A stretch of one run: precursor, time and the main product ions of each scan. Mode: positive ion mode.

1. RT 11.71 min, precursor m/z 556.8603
mz 73.937 abund 29; mz 93.047 abund 30; mz 158.963 abund 41; mz 161.020 abund 29; mz 191.031 abund 24; mz 191.111 abund 30; mz 216.922 abund 48; mz 218.923 abund 27; mz 221.139 abund 27; mz 222.987 abund 31; mz 226.952 abund 100; mz 269.860 abund 32; mz 269.997 abund 31; mz 273.056 abund 34; mz 284.038 abund 40; mz 284.811 abund 30; mz 286.041 abund 25; mz 286.990 abund 28; mz 288.937 abund 39; mz 327.199 abund 29; mz 352.807 abund 33; mz 352.895 abund 29; mz 399.251 abund 42; mz 420.006 abund 25; mz 420.886 abund 36; mz 432.913 abund 26; mz 502.005 abund 25; mz 511.402 abund 27; mz 519.372 abund 33; mz 535.506 abund 26; mz 540.403 abund 43; mz 553.348 abund 40; mz 553.830 abund 35; mz 554.365 abund 39; mz 555.029 abund 25; mz 555.334 abund 25

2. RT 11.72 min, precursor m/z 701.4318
mz 117.085 abund 7; mz 120.985 abund 6; mz 131.034 abund 8; mz 139.970 abund 7; mz 158.966 abund 6; mz 162.991 abund 7; mz 176.062 abund 10; mz 177.183 abund 8; mz 181.949 abund 6; mz 200.946 abund 6; mz 213.006 abund 6; mz 221.122 abund 8; mz 226.948 abund 21; mz 260.162 abund 8; mz 260.916 abund 8; mz 263.155 abund 7; mz 279.158 abund 7; mz 286.170 abund 7; mz 286.819 abund 6; mz 336.984 abund 8; mz 400.269 abund 7; mz 427.907 abund 10; mz 430.902 abund 6; mz 447.234 abund 7; mz 473.035 abund 6; mz 500.381 abund 7; mz 650.429 abund 6; mz 669.429 abund 9; mz 675.938 abund 7; mz 676.475 abund 6; mz 681.978 abund 6; mz 698.366 abund 7; mz 698.449 abund 13; mz 699.441 abund 9; mz 699.636 abund 7; mz 701.431 abund 100

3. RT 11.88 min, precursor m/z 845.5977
mz 145.088 abund 7; mz 158.019 abund 8; mz 158.965 abund 10; mz 164.923 abund 8; mz 194.162 abund 11; mz 203.125 abund 6; mz 216.926 abund 7; mz 226.943 abund 13; mz 250.970 abund 7; mz 258.148 abund 9; mz 260.162 abund 100; mz 261.171 abund 6; mz 301.899 abund 7; mz 311.003 abund 10; mz 312.038 abund 6; mz 342.093 abund 7; mz 363.282 abund 6; mz 385.172 abund 8; mz 410.861 abund 7; mz 420.882 abund 10; mz 422.957 abund 8; mz 437.988 abund 9; mz 462.017 abund 6; mz 474.834 abund 6; mz 608.421 abund 7; mz 641.832 abund 7; mz 643.969 abund 7; mz 646.019 abund 7; mz 649.403 abund 6; mz 708.953 abund 7; mz 779.816 abund 7; mz 815.551 abund 8; mz 828.592 abund 8; mz 843.249 abund 9; mz 843.560 abund 8; mz 844.054 abund 14

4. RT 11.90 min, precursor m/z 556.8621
mz 87.047 abund 20; mz 90.973 abund 14; mz 105.000 abund 21; mz 135.004 abund 24; mz 157.123 abund 16; mz 158.970 abund 18; mz 182.018 abund 17; mz 203.122 abund 14; mz 203.156 abund 13; mz 214.980 abund 16; mz 216.923 abund 27; mz 225.046 abund 14; mz 226.949 abund 100; mz 226.977 abund 22; mz 228.958 abund 18; mz 243.022 abund 17; mz 243.940 abund 14; mz 264.937 abund 17; mz 284.813 abund 15; mz 295.160 abund 14; mz 304.995 abund 14; mz 324.886 abund 16; mz 352.809 abund 13; mz 361.079 abund 19; mz 362.908 abund 13; mz 372.113 abund 27; mz 373.241 abund 15; mz 422.008 abund 18; mz 428.033 abund 13; mz 487.365 abund 14; mz 488.976 abund 14; mz 537.932 abund 13; mz 553.393 abund 15; mz 553.629 abund 14; mz 553.847 abund 16; mz 554.433 abund 15

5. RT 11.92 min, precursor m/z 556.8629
mz 90.977 abund 45; mz 138.033 abund 39; mz 158.961 abund 35; mz 176.066 abund 32; mz 205.104 abund 41; mz 216.925 abund 57; mz 217.014 abund 38; mz 217.919 abund 36; mz 225.990 abund 41; mz 226.951 abund 100; mz 243.277 abund 36; mz 247.252 abund 54; mz 284.899 abund 43; mz 286.970 abund 37; mz 314.184 abund 32; mz 333.195 abund 35; mz 351.944 abund 33; mz 352.796 abund 64; mz 352.897 abund 32; mz 352.929 abund 37; mz 362.914 abund 32; mz 381.358 abund 41; mz 406.028 abund 37; mz 418.964 abund 35; mz 458.980 abund 33; mz 482.227 abund 33; mz 487.039 abund 43; mz 514.405 abund 38; mz 527.335 abund 34; mz 540.296 abund 43; mz 553.357 abund 34; mz 553.841 abund 85; mz 554.345 abund 45; mz 554.383 abund 44; mz 555.011 abund 42; mz 555.339 abund 33

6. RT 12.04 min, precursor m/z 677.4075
mz 90.978 abund 14; mz 95.083 abund 18; mz 119.007 abund 15; mz 132.986 abund 13; mz 136.067 abund 16; mz 136.108 abund 12; mz 176.067 abund 16; mz 216.922 abund 12; mz 227.954 abund 11; mz 242.106 abund 14; mz 243.946 abund 19; mz 261.168 abund 11; mz 263.135 abund 14; mz 273.983 abund 14; mz 279.123 abund 11; mz 289.152 abund 19; mz 293.094 abund 11; mz 307.946 abund 15; mz 312.030 abund 14; mz 330.865 abund 12; mz 349.207 abund 11; mz 350.948 abund 17; mz 408.117 abund 13; mz 437.902 abund 15; mz 443.004 abund 12; mz 465.531 abund 12; mz 472.950 abund 17; mz 482.534 abund 13; mz 525.942 abund 11; mz 550.014 abund 15; mz 567.312 abund 15; mz 576.991 abund 15; mz 628.982 abund 12; mz 637.486 abund 13; mz 675.464 abund 24; mz 677.406 abund 100

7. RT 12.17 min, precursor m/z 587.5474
mz 132.989 abund 7; mz 148.031 abund 6; mz 158.963 abund 25; mz 179.031 abund 8; mz 186.907 abund 9; mz 190.048 abund 8; mz 199.919 abund 8; mz 201.014 abund 10; mz 213.113 abund 7; mz 216.919 abund 18; mz 226.948 abund 16; mz 242.979 abund 7; mz 258.975 abund 8; mz 285.010 abund 9; mz 287.964 abund 7; mz 296.901 abund 8; mz 308.291 abund 10; mz 328.800 abund 7; mz 334.877 abund 6; mz 338.982 abund 9; mz 345.166 abund 7; mz 378.970 abund 10; mz 384.996 abund 8; mz 386.855 abund 10; mz 418.243 abund 7; mz 420.890 abund 7; mz 427.293 abund 7; mz 431.251 abund 6; mz 457.706 abund 7; mz 459.325 abund 6; mz 485.286 abund 9; mz 508.990 abund 7; mz 584.873 abund 8; mz 585.390 abund 9; mz 585.528 abund 13; mz 587.547 abund 100

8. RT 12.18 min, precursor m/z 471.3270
mz 90.976 abund 9; mz 132.990 abund 15; mz 134.995 abund 11; mz 137.089 abund 14; mz 150.977 abund 8; mz 159.078 abund 13; mz 174.050 abund 12; mz 176.062 abund 12; mz 177.071 abund 11; mz 179.969 abund 10; mz 184.890 abund 11; mz 200.949 abund 9; mz 200.974 abund 9; mz 206.950 abund 10; mz 210.806 abund 6; mz 216.928 abund 13; mz 225.876 abund 8; mz 226.950 abund 13; mz 230.193 abund 10; mz 231.806 abund 11; mz 245.143 abund 11; mz 252.762 abund 10; mz 272.898 abund 14; mz 283.147 abund 12; mz 287.174 abund 23; mz 336.994 abund 8; mz 419.683 abund 11; mz 427.256 abund 12; mz 453.205 abund 11; mz 469.338 abund 26; mz 469.380 abund 4; mz 469.417 abund 9; mz 471.325 abund 100

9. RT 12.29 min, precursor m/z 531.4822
mz 90.978 abund 7; mz 122.980 abund 7; mz 134.022 abund 7; mz 157.021 abund 10; mz 158.016 abund 9; mz 158.966 abund 27; mz 159.971 abund 8; mz 161.019 abund 7; mz 162.047 abund 11; mz 175.032 abund 8; mz 176.068 abund 11; mz 181.945 abund 8; mz 184.887 abund 7; mz 200.951 abund 22; mz 204.060 abund 9; mz 226.949 abund 29; mz 242.281 abund 9; mz 270.002 abund 9; mz 270.986 abund 8; mz 282.120 abund 8; mz 298.935 abund 14; mz 301.018 abund 9; mz 326.205 abund 10; mz 329.171 abund 10; mz 346.008 abund 9; mz 364.983 abund 7; mz 399.030 abund 13; mz 462.417 abund 8; mz 463.135 abund 7; mz 465.350 abund 8; mz 529.311 abund 8; mz 529.401 abund 11; mz 529.473 abund 9; mz 531.484 abund 100

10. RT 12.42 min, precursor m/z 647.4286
mz 101.098 abund 12; mz 141.075 abund 12; mz 175.037 abund 16; mz 175.954 abund 14; mz 176.062 abund 11; mz 186.127 abund 13; mz 207.100 abund 12; mz 215.143 abund 21; mz 231.003 abund 15; mz 233.173 abund 12; mz 243.947 abund 12; mz 274.201 abund 13; mz 274.975 abund 14; mz 286.856 abund 15; mz 320.858 abund 12; mz 327.192 abund 14; mz 341.961 abund 15; mz 341.987 abund 12; mz 352.892 abund 14; mz 353.010 abund 16; mz 371.225 abund 15; mz 372.981 abund 12; mz 376.969 abund 12; mz 380.257 abund 12; mz 400.277 abund 12; mz 427.101 abund 12; mz 446.952 abund 13; mz 454.091 abund 12; mz 480.269 abund 14; mz 487.397 abund 13; mz 496.821 abund 14; mz 535.291 abund 12; mz 554.379 abund 15; mz 601.492 abund 12; mz 602.394 abund 15; mz 647.429 abund 100

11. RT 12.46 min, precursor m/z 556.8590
mz 89.098 abund 52; mz 97.100 abund 62; mz 124.092 abund 44; mz 158.964 abund 43; mz 159.028 abund 38; mz 159.957 abund 33; mz 161.085 abund 44; mz 175.161 abund 41; mz 176.060 abund 54; mz 184.988 abund 51; mz 187.100 abund 43; mz 189.150 abund 47; mz 216.921 abund 88; mz 218.069 abund 33; mz 218.918 abund 45; mz 219.925 abund 46; mz 226.950 abund 100; mz 236.989 abund 49; mz 254.251 abund 42; mz 259.023 abund 38; mz 259.183 abund 41; mz 271.266 abund 48; mz 315.086 abund 44; mz 320.864 abund 39; mz 352.796 abund 43; mz 353.074 abund 36; mz 387.168 abund 42; mz 419.264 abund 48; mz 426.208 abund 42; mz 455.264 abund 37; mz 460.325 abund 35; mz 553.348 abund 69; mz 553.862 abund 46; mz 554.518 abund 48; mz 555.225 abund 37; mz 555.353 abund 43

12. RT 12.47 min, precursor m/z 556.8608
mz 54.029 abund 23; mz 135.002 abund 28; mz 147.996 abund 31; mz 158.961 abund 69; mz 177.111 abund 22; mz 187.904 abund 35; mz 199.133 abund 35; mz 200.952 abund 21; mz 218.919 abund 40; mz 218.951 abund 32; mz 218.975 abund 38; mz 219.054 abund 24; mz 226.951 abund 100; mz 227.832 abund 29; mz 240.939 abund 23; mz 250.876 abund 22; mz 252.978 abund 33; mz 253.870 abund 24; mz 254.945 abund 22; mz 256.965 abund 25; mz 274.949 abund 27; mz 285.965 abund 25; mz 310.310 abund 26; mz 323.949 abund 25; mz 331.163 abund 28; mz 352.895 abund 80; mz 356.862 abund 27; mz 362.930 abund 27; mz 367.153 abund 24; mz 372.851 abund 25; mz 418.993 abund 25; mz 420.867 abund 26; mz 450.101 abund 34; mz 524.364 abund 25; mz 553.332 abund 25; mz 554.367 abund 25

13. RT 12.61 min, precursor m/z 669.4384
mz 115.072 abund 5; mz 134.016 abund 6; mz 135.001 abund 5; mz 158.966 abund 11; mz 160.970 abund 6; mz 176.063 abund 5; mz 177.016 abund 5; mz 181.954 abund 6; mz 196.015 abund 6; mz 200.957 abund 7; mz 217.125 abund 5; mz 226.951 abund 27; mz 244.936 abund 5; mz 250.883 abund 5; mz 268.969 abund 7; mz 283.255 abund 9; mz 284.263 abund 5; mz 293.885 abund 5; mz 299.305 abund 5; mz 311.290 abund 5; mz 312.042 abund 9; mz 336.927 abund 9; mz 362.925 abund 6; mz 410.849 abund 5; mz 416.226 abund 5; mz 430.975 abund 5; mz 454.952 abund 5; mz 486.002 abund 5; mz 588.559 abund 6; mz 607.351 abund 5; mz 625.897 abund 5; mz 647.420 abund 5; mz 651.032 abund 5; mz 667.390 abund 5; mz 667.534 abund 5; mz 669.442 abund 100

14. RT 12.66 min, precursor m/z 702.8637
mz 106.965 abund 13; mz 120.004 abund 13; mz 135.005 abund 13; mz 138.904 abund 11; mz 158.965 abund 21; mz 162.049 abund 15; mz 204.062 abund 11; mz 226.951 abund 100; mz 244.078 abund 10; mz 250.166 abund 12; mz 270.962 abund 10; mz 297.173 abund 10; mz 342.775 abund 13; mz 362.928 abund 15; mz 365.962 abund 12; mz 371.157 abund 11; mz 371.241 abund 12; mz 405.949 abund 10; mz 414.971 abund 15; mz 430.904 abund 13; mz 433.998 abund 11; mz 436.823 abund 10; mz 447.979 abund 13; mz 466.980 abund 10; mz 480.889 abund 10; mz 510.963 abund 13; mz 534.910 abund 10; mz 564.527 abund 11; mz 573.495 abund 10; mz 590.109 abund 10; mz 614.551 abund 12; mz 646.369 abund 18; mz 649.441 abund 13; mz 664.026 abund 12; mz 699.452 abund 12; mz 700.534 abund 11

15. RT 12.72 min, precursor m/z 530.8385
mz 90.975 abund 15; mz 153.054 abund 11; mz 158.964 abund 40; mz 161.015 abund 10; mz 162.054 abund 15; mz 175.035 abund 10; mz 176.060 abund 14; mz 184.886 abund 11; mz 190.919 abund 16; mz 216.922 abund 11; mz 226.226 abund 13; mz 226.953 abund 100; mz 227.955 abund 11; mz 243.153 abund 11; mz 244.062 abund 9; mz 245.197 abund 11; mz 251.157 abund 12; mz 257.893 abund 12; mz 269.991 abund 12; mz 301.175 abund 9; mz 312.060 abund 14; mz 346.879 abund 10; mz 394.890 abund 9; mz 398.973 abund 10; mz 399.192 abund 10; mz 463.275 abund 12; mz 463.840 abund 10; mz 465.344 abund 9; mz 465.374 abund 13; mz 487.362 abund 10; mz 487.415 abund 11; mz 514.455 abund 9; mz 528.046 abund 10; mz 528.391 abund 10; mz 529.260 abund 12; mz 529.336 abund 12

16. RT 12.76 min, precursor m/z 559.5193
mz 90.977 abund 29; mz 107.969 abund 10; mz 124.090 abund 9; mz 146.912 abund 14; mz 149.830 abund 8; mz 158.963 abund 16; mz 160.033 abund 13; mz 161.096 abund 8; mz 163.004 abund 16; mz 176.026 abund 11; mz 186.900 abund 9; mz 186.998 abund 8; mz 190.969 abund 9; mz 216.928 abund 20; mz 226.107 abund 8; mz 226.953 abund 21; mz 252.963 abund 11; mz 256.255 abund 8; mz 285.099 abund 9; mz 298.031 abund 10; mz 310.836 abund 14; mz 311.124 abund 9; mz 352.800 abund 8; mz 354.433 abund 8; mz 372.261 abund 8; mz 380.972 abund 12; mz 427.266 abund 9; mz 427.324 abund 9; mz 445.232 abund 12; mz 457.269 abund 9; mz 465.247 abund 8; mz 515.322 abund 14; mz 557.174 abund 10; mz 557.287 abund 12; mz 557.475 abund 9; mz 559.521 abund 100

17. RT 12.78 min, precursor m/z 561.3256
mz 82.948 abund 11; mz 90.975 abund 15; mz 156.985 abund 14; mz 158.958 abund 9; mz 162.049 abund 14; mz 163.002 abund 10; mz 163.050 abund 11; mz 200.953 abund 13; mz 204.019 abund 12; mz 222.169 abund 14; mz 226.952 abund 12; mz 290.962 abund 11; mz 315.942 abund 9; mz 318.030 abund 9; mz 346.776 abund 9; mz 364.986 abund 12; mz 416.320 abund 10; mz 453.347 abund 15; mz 457.269 abund 9; mz 458.274 abund 9; mz 461.796 abund 10; mz 469.317 abund 10; mz 471.363 abund 11; mz 507.370 abund 10; mz 515.314 abund 21; mz 521.373 abund 11; mz 521.705 abund 11; mz 522.381 abund 11; mz 536.350 abund 14; mz 544.567 abund 14; mz 556.165 abund 12; mz 559.209 abund 9; mz 559.384 abund 45; mz 559.466 abund 10; mz 559.518 abund 100; mz 561.331 abund 67

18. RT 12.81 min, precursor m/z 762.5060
mz 91.983 abund 11; mz 149.130 abund 14; mz 167.983 abund 10; mz 176.065 abund 10; mz 213.012 abund 14; mz 214.969 abund 11; mz 216.926 abund 24; mz 218.921 abund 20; mz 226.952 abund 31; mz 268.816 abund 10; mz 285.988 abund 13; mz 302.011 abund 10; mz 312.837 abund 11; mz 322.898 abund 10; mz 337.835 abund 10; mz 352.886 abund 12; mz 356.059 abund 10; mz 358.738 abund 15; mz 359.028 abund 13; mz 370.976 abund 11; mz 420.886 abund 19; mz 422.807 abund 10; mz 423.256 abund 10; mz 447.861 abund 10; mz 456.854 abund 11; mz 488.047 abund 13; mz 488.771 abund 12; mz 488.844 abund 10; mz 536.801 abund 11; mz 575.033 abund 10; mz 596.010 abund 11; mz 631.571 abund 10; mz 633.390 abund 11; mz 760.088 abund 10; mz 760.450 abund 11; mz 762.502 abund 100

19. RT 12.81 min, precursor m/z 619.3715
mz 90.977 abund 12; mz 96.077 abund 14; mz 110.995 abund 16; mz 118.969 abund 12; mz 155.063 abund 15; mz 162.054 abund 18; mz 168.156 abund 11; mz 169.088 abund 14; mz 176.069 abund 15; mz 200.952 abund 14; mz 216.920 abund 17; mz 226.957 abund 13; mz 243.945 abund 18; mz 253.883 abund 13; mz 263.862 abund 12; mz 282.974 abund 12; mz 283.151 abund 11; mz 297.914 abund 12; mz 313.178 abund 11; mz 314.185 abund 12; mz 401.368 abund 14; mz 420.879 abund 14; mz 438.287 abund 12; mz 467.220 abund 15; mz 485.114 abund 12; mz 498.849 abund 11; mz 524.838 abund 13; mz 525.348 abund 16; mz 546.935 abund 14; mz 555.345 abund 19; mz 582.355 abund 11; mz 594.405 abund 16; mz 616.589 abund 25; mz 617.430 abund 18; mz 617.576 abund 13; mz 619.368 abund 100

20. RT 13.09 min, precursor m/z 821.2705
mz 154.096 abund 4; mz 156.112 abund 7; mz 158.032 abund 4; mz 163.093 abund 5; mz 226.918 abund 4; mz 376.067 abund 5; mz 430.835 abund 5; mz 540.887 abund 4; mz 559.669 abund 5; mz 681.807 abund 4; mz 685.312 abund 100; mz 685.413 abund 7; mz 686.320 abund 47; mz 686.437 abund 11; mz 687.148 abund 4; mz 687.320 abund 8; mz 753.885 abund 5; mz 762.389 abund 6; mz 763.354 abund 4; mz 780.249 abund 4

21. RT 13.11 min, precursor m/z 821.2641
mz 52.032 abund 4; mz 90.962 abund 5; mz 156.111 abund 7; mz 157.140 abund 5; mz 158.091 abund 5; mz 226.905 abund 6; mz 284.852 abund 4; mz 362.876 abund 4; mz 394.160 abund 4; mz 411.135 abund 6; mz 430.853 abund 4; mz 683.885 abund 4; mz 684.310 abund 4; mz 685.314 abund 100; mz 686.317 abund 55; mz 687.320 abund 21; mz 688.324 abund 4; mz 689.319 abund 5

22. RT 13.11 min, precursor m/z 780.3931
mz 56.938 abund 15; mz 87.027 abund 14; mz 115.103 abund 12; mz 116.054 abund 10; mz 117.079 abund 18; mz 118.065 abund 12; mz 118.099 abund 19; mz 122.072 abund 14; mz 124.059 abund 13; mz 203.083 abund 11; mz 226.913 abund 10; mz 261.119 abund 12; mz 268.905 abund 13; mz 336.868 abund 13; mz 342.809 abund 12; mz 346.184 abund 13; mz 405.864 abund 12; mz 425.125 abund 10; mz 495.170 abund 16; mz 496.189 abund 18; mz 539.295 abund 13; mz 551.223 abund 42; mz 551.296 abund 21; mz 552.234 abund 13; mz 589.240 abund 13; mz 607.277 abund 75; mz 608.228 abund 12; mz 608.285 abund 44; mz 627.298 abund 11; mz 644.894 abund 12; mz 663.331 abund 100; mz 663.456 abund 11; mz 664.336 abund 23; mz 665.300 abund 11; mz 665.341 abund 13; mz 778.335 abund 10

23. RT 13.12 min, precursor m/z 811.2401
mz 87.025 abund 8; mz 144.085 abund 10; mz 146.125 abund 12; mz 148.059 abund 8; mz 148.083 abund 10; mz 149.057 abund 14; mz 150.044 abund 9; mz 150.063 abund 10; mz 151.056 abund 7; mz 152.076 abund 10; mz 158.930 abund 10; mz 200.916 abund 7; mz 226.909 abund 12; mz 311.976 abund 8; mz 336.858 abund 9; mz 341.151 abund 9; mz 355.950 abund 10; mz 403.213 abund 8; mz 482.857 abund 8; mz 484.746 abund 9; mz 533.237 abund 8; mz 539.771 abund 11; mz 644.849 abund 10; mz 651.194 abund 7; mz 656.343 abund 9; mz 685.313 abund 100; mz 685.415 abund 7; mz 686.314 abund 39; mz 687.319 abund 11; mz 688.311 abund 8; mz 703.339 abund 7; mz 734.716 abund 9; mz 741.391 abund 10; mz 743.243 abund 9; mz 765.369 abund 8; mz 767.251 abund 12

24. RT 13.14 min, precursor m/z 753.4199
mz 87.045 abund 11; mz 88.113 abund 10; mz 94.064 abund 11; mz 164.005 abund 8; mz 216.910 abund 10; mz 226.951 abund 7; mz 244.039 abund 9; mz 254.874 abund 9; mz 278.008 abund 11; mz 284.929 abund 7; mz 298.983 abund 11; mz 311.286 abund 9; mz 445.732 abund 7; mz 482.771 abund 9; mz 495.262 abund 7; mz 554.316 abund 7; mz 590.511 abund 10; mz 607.398 abund 30; mz 607.466 abund 9; mz 608.394 abund 9; mz 610.532 abund 7; mz 612.518 abund 8; mz 617.509 abund 15; mz 663.453 abund 11; mz 664.449 abund 13; mz 677.320 abund 7; mz 683.304 abund 11; mz 685.433 abund 100; mz 685.582 abund 7; mz 686.436 abund 42; mz 686.644 abund 7; mz 687.435 abund 16; mz 692.407 abund 8; mz 709.491 abund 8; mz 710.465 abund 9; mz 712.502 abund 8

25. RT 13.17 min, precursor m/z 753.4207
mz 49.979 abund 10; mz 78.954 abund 9; mz 87.049 abund 8; mz 90.094 abund 12; mz 120.964 abund 8; mz 158.961 abund 9; mz 184.909 abund 8; mz 216.916 abund 13; mz 223.147 abund 7; mz 226.951 abund 19; mz 266.149 abund 9; mz 280.993 abund 8; mz 326.913 abund 9; mz 363.792 abund 10; mz 385.206 abund 9; mz 396.117 abund 7; mz 411.880 abund 8; mz 420.172 abund 8; mz 447.938 abund 7; mz 449.762 abund 7; mz 495.262 abund 11; mz 574.057 abund 10; mz 600.806 abund 7; mz 607.385 abund 18; mz 611.499 abund 9; mz 612.376 abund 9; mz 617.513 abund 9; mz 617.616 abund 7; mz 663.466 abund 8; mz 685.432 abund 100; mz 685.559 abund 11; mz 686.437 abund 37; mz 687.437 abund 24; mz 692.898 abund 7; mz 696.446 abund 8; mz 711.493 abund 7

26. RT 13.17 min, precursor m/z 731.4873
mz 184.072 abund 5; mz 226.954 abund 6; mz 685.430 abund 6; mz 686.436 abund 100; mz 687.440 abund 65; mz 688.441 abund 18; mz 689.440 abund 6

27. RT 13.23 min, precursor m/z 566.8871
mz 90.976 abund 11; mz 140.961 abund 7; mz 153.947 abund 8; mz 158.964 abund 37; mz 159.966 abund 7; mz 208.894 abund 5; mz 216.922 abund 8; mz 218.921 abund 5; mz 226.951 abund 100; mz 227.949 abund 6; mz 228.947 abund 6; mz 275.898 abund 4; mz 298.898 abund 6; mz 311.293 abund 7; mz 346.800 abund 6; mz 358.865 abund 5; mz 362.917 abund 6; mz 366.916 abund 8; mz 369.422 abund 5; mz 437.178 abund 5; mz 484.989 abund 5; mz 530.374 abund 7; mz 541.400 abund 8; mz 564.619 abund 7; mz 565.124 abund 5

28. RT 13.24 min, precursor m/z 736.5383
mz 83.082 abund 16; mz 120.964 abund 38; mz 145.994 abund 12; mz 158.966 abund 13; mz 164.007 abund 100; mz 192.926 abund 12; mz 226.949 abund 39; mz 231.159 abund 13; mz 239.228 abund 12; mz 265.248 abund 19; mz 294.939 abund 12; mz 328.051 abund 12; mz 362.948 abund 15; mz 363.948 abund 12; mz 415.224 abund 12; mz 428.226 abund 14; mz 430.918 abund 29; mz 433.222 abund 20; mz 446.997 abund 12; mz 459.249 abund 18; mz 460.253 abund 13; mz 470.873 abund 12; mz 474.066 abund 12; mz 551.442 abund 15; mz 566.874 abund 13; mz 575.487 abund 18; mz 577.516 abund 93; mz 578.518 abund 31; mz 597.479 abund 17; mz 599.499 abund 86; mz 600.494 abund 12; mz 614.814 abund 13; mz 695.449 abund 17; mz 697.472 abund 52; mz 698.460 abund 20; mz 734.456 abund 24

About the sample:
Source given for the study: Homo sapiens
Acquired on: maXis
Preparation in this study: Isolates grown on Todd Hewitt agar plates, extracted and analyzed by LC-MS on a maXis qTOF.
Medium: Todd Hewitt agar
Material: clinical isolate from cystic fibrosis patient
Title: CF Strains Todd Hewitt Agar
Tags: Cystic fibrosis, bacterial isolates
